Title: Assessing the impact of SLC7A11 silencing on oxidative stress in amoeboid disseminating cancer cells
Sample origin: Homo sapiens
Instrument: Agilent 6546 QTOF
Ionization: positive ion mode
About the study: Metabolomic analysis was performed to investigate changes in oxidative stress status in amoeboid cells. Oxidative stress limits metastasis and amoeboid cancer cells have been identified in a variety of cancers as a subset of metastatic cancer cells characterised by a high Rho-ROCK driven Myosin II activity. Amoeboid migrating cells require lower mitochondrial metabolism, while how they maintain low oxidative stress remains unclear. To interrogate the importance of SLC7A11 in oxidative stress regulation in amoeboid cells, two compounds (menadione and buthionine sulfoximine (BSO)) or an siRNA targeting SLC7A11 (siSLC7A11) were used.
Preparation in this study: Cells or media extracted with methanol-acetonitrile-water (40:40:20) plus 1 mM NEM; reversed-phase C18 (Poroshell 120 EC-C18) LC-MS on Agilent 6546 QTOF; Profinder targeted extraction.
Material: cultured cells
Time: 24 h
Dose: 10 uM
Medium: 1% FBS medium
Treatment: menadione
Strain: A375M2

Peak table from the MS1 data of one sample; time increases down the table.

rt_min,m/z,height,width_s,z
8.59,193.137,1.1e4,7,-
8.59,646.432,1.0e4,4,-
8.59,728.081,9.4e3,7,-
8.59,152.069,8.0e3,3,-
8.59,645.933,7.9e3,5,-
8.59,728.226,6.6e3,6,-
8.59,849.593,6.5e3,6,-
8.59,239.965,5.8e3,17,-
8.59,1019.101,5.3e3,6,-
8.60,133.075,3.1e4,4,-
8.60,823.254,2.9e4,5,1
8.60,705.792,2.7e4,4,-
8.60,706.650,2.0e4,5,-
8.60,617.945,1.7e4,5,-
8.60,618.070,1.6e4,4,-
8.60,618.196,1.6e4,3,-
8.60,617.821,1.5e4,4,-
8.60,1334.882,1.4e4,6,1
8.60,852.749,1.3e4,5,3
8.60,859.404,1.2e4,4,-
8.60,848.757,1.2e4,7,3
8.60,859.237,1.0e4,5,-
8.60,992.700,1.0e4,5,-
8.60,829.912,1.0e4,5,3
8.60,1023.495,1.0e4,5,-
8.60,829.742,9.7e3,5,3
8.60,1007.681,9.2e3,7,1
8.60,992.300,9.1e3,3,-
8.60,1234.631,8.6e3,4,2
8.60,1023.702,8.4e3,5,-
8.60,1023.098,8.1e3,5,1
8.60,1018.707,6.9e3,7,-
8.60,852.582,6.6e3,4,3
8.60,1151.722,6.2e3,4,-
8.60,1030.685,5.9e3,4,-
8.62,988.507,3.4e4,5,-
8.62,987.904,3.2e4,5,1
8.62,988.707,1.7e4,6,-
8.62,987.703,1.2e4,4,-
8.62,1234.875,1.1e4,4,-
8.62,1023.300,8.6e3,4,-
8.62,1018.507,8.1e3,7,-
8.62,1030.886,7.9e3,4,-
8.62,1235.376,7.8e3,4,-
8.62,992.505,7.2e3,4,-
8.62,995.692,6.9e3,5,-
8.62,1023.898,6.5e3,5,-
8.62,1023.508,5.8e3,5,-
8.62,995.491,5.5e3,4,-
8.64,252.863,1.0e4,33,-
8.64,1023.082,7.6e3,4,-
8.64,261.142,5.3e3,8,-
8.65,450.114,1.2e4,6,1
8.65,138.021,7.7e3,16,-
8.65,455.940,7.4e3,7,-
8.65,456.823,7.1e3,20,-
8.65,110.974,6.9e3,16,-
8.65,1018.302,6.1e3,19,-
8.65,304.884,5.4e3,21,-
8.67,242.915,2.0e4,15,-
8.67,377.993,1.8e4,14,-
8.67,166.016,1.4e4,15,-
8.67,613.013,1.4e4,13,-
8.67,299.058,1.3e4,7,-
8.67,124.060,1.2e4,14,-
8.67,461.957,1.1e4,13,-
8.67,591.913,1.1e4,14,-
8.67,246.024,9.8e3,15,-
8.67,597.035,9.6e3,9,1
8.67,136.006,9.1e3,13,-
8.67,284.509,8.8e3,12,2
8.67,310.018,8.7e3,12,-
8.67,409.940,7.9e3,8,-
8.67,353.099,7.3e3,12,-
8.67,399.987,7.2e3,12,-
8.67,613.896,6.3e3,13,-
8.67,607.879,6.1e3,16,-
8.67,110.014,5.9e3,13,-
8.67,264.897,5.9e3,9,-
8.69,196.035,3.2e4,12,-
8.69,152.054,3.0e4,14,-
8.69,120.011,1.8e4,12,-
8.69,122.044,1.7e4,13,-
8.69,152.037,1.4e4,13,-
8.69,258.003,1.2e4,13,-
8.69,122.027,1.0e4,12,-
8.69,551.043,1.0e4,12,-
8.69,387.961,9.2e3,12,-
8.69,276.520,7.7e3,12,-
8.69,111.010,7.3e3,11,-
8.69,764.951,6.0e3,12,-
8.69,632.785,5.7e3,24,-
8.69,112.045,5.7e3,13,-
8.70,164.000,2.9e4,12,-
8.70,629.395,2.4e4,6,1
8.70,337.134,2.3e4,9,1
8.70,150.039,1.6e4,14,-
8.70,358.003,1.5e4,13,-
8.70,198.059,1.4e4,12,1
8.70,357.014,1.3e4,12,-
8.70,127.065,1.2e4,15,-
8.70,726.993,7.8e3,11,-
8.70,200.019,6.3e3,12,-
8.70,378.006,6.2e3,10,-
8.70,761.860,5.8e3,13,-
8.70,214.014,5.6e3,12,-
8.70,114.033,5.6e3,14,-
8.70,571.911,5.6e3,12,-
8.72,372.992,3.0e4,12,1
8.72,844.596,1.9e4,11,-
8.72,569.930,1.4e4,14,-
8.72,844.763,1.3e4,12,-
8.72,164.088,1.2e4,15,-
8.72,724.227,1.1e4,7,-
8.72,212.075,1.1e4,12,1
8.72,197.126,1.1e4,6,-
8.72,515.073,9.7e3,12,1
8.72,115.027,9.0e3,14,-
8.72,844.929,8.2e3,9,-
8.72,408.167,7.9e3,7,-
8.72,724.371,6.1e3,11,-
8.74,276.019,2.0e4,12,-
8.74,742.970,1.8e4,12,1
8.74,338.001,1.2e4,12,1
8.74,125.993,9.4e3,12,-
8.74,1013.317,9.4e3,10,-
8.74,389.075,8.9e3,9,-
8.74,375.982,7.7e3,13,-
8.74,845.097,6.0e3,9,-
8.74,141.038,5.4e3,11,-
8.75,547.951,2.1e4,12,1
8.75,529.061,1.7e4,12,1
8.75,585.898,1.3e4,15,1
8.75,723.944,1.1e4,11,-
8.75,724.085,9.5e3,12,-
8.75,912.571,8.9e3,7,-
8.75,723.800,8.3e3,6,-
8.75,179.050,5.5e3,10,-
8.77,140.069,3.0e4,12,-
8.77,100.027,1.1e4,14,-
8.77,1013.112,1.1e4,12,-
8.77,771.097,8.8e3,8,1
8.77,314.180,8.2e3,8,-
8.77,312.036,6.9e3,12,-
8.77,588.821,6.1e3,48,-
8.77,1048.312,5.7e3,8,-
8.79,384.137,2.0e4,7,1
8.79,844.430,1.5e4,12,-
8.79,541.210,1.5e4,7,1
8.79,117.069,1.5e4,8,-
8.79,1013.119,1.2e4,7,-
8.79,844.267,1.1e4,8,3
8.79,1013.505,1.0e4,10,-
8.79,1013.516,9.6e3,10,-
8.79,1012.913,9.3e3,10,1
8.79,614.022,8.9e3,7,-
8.79,396.894,8.8e3,17,-
8.79,169.064,8.1e3,11,-
8.79,598.053,7.8e3,7,1
8.79,330.225,7.6e3,6,-
8.79,755.117,7.6e3,7,-
8.79,1013.717,7.5e3,9,-
8.79,167.995,6.1e3,12,-
8.79,374.913,5.8e3,15,-
8.79,562.088,5.5e3,8,-
8.79,416.088,5.3e3,7,-
8.79,456.952,5.3e3,8,-
8.80,128.059,1.3e4,13,-
8.80,383.127,1.2e4,13,-
8.80,557.187,1.1e4,6,1
8.80,576.076,9.5e3,6,-
8.80,1013.327,7.7e3,6,-
8.80,141.056,6.7e3,6,-
8.80,462.966,5.4e3,7,-
8.82,160.074,1.0e4,8,-
8.82,116.048,7.1e3,7,-
8.82,131.070,5.4e3,5,-
8.82,390.962,5.4e3,13,-
8.84,428.150,1.9e4,8,1
8.84,455.942,5.7e3,11,-
8.85,360.164,3.4e4,6,1
8.85,865.424,8.1e3,12,-
8.85,247.072,7.9e3,6,-
8.85,305.078,5.8e3,4,-
8.87,865.268,1.4e4,10,3
8.87,741.800,8.7e3,7,-
8.87,261.142,8.4e3,7,-
8.87,1038.320,7.7e3,9,-
8.87,1038.121,7.1e3,10,-
8.87,1037.928,6.7e3,5,1
8.87,865.769,6.3e3,10,-
8.87,132.101,6.2e3,6,-
8.87,809.523,5.5e3,8,1
8.87,742.240,5.4e3,9,-
8.89,357.070,3.1e4,7,1
8.89,643.375,1.7e4,5,1
8.89,495.147,1.1e4,14,1
8.89,742.089,1.0e4,8,-
8.89,865.611,9.8e3,5,-
8.89,159.064,8.5e3,6,-
